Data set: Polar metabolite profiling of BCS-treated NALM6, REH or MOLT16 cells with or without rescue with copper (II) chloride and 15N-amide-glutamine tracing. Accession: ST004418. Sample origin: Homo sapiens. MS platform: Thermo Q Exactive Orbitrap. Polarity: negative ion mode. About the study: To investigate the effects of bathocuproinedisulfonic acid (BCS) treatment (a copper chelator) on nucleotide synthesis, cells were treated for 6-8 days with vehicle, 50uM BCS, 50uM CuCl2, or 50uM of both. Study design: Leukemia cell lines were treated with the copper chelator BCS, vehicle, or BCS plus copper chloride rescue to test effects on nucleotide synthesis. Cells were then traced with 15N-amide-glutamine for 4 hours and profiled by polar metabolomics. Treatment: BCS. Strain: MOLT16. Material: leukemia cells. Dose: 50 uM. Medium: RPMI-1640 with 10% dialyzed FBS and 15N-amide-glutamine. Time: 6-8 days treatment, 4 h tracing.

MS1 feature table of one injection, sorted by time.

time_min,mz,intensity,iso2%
7.22,362.042,6.1e5,-
7.22,378.989,5.9e5,-
7.22,109.042,5.9e5,-
7.22,134.051,5.4e5,-
7.22,291.009,4.9e5,-
7.22,235.047,4.4e5,-
7.22,137.037,3.9e5,-
7.22,291.054,3.7e5,-
7.22,139.053,3.4e5,-
7.22,319.049,3.2e5,-
7.22,269.078,3.2e5,-
7.22,189.005,3.0e5,-
7.22,389.054,3.0e5,-
7.22,125.037,2.9e5,-
7.22,149.037,2.8e5,-
7.22,781.062,2.6e5,-
7.22,274.038,2.5e5,-
7.22,637.076,2.4e5,-
7.22,292.012,2.4e5,-
7.22,284.042,2.1e5,-
7.22,463.085,2.0e5,-
7.22,669.047,1.9e5,-
7.22,383.074,1.9e5,-
7.22,108.005,1.9e5,-
7.22,447.090,1.9e5,-
7.22,242.025,1.9e5,-
7.22,300.073,1.7e5,-
7.22,91.250,1.6e5,-
7.22,415.100,1.6e5,-
7.22,368.983,1.5e5,-
7.22,382.063,1.5e5,-
7.22,356.111,1.5e5,-
7.22,115.061,1.5e5,-
7.22,395.046,1.4e5,-
7.24,247.027,1.0e6,-
7.24,465.101,5.7e5,-
7.24,393.050,3.1e5,-
7.24,386.973,2.2e5,-
7.24,571.016,1.7e5,-
7.24,351.960,1.5e5,-
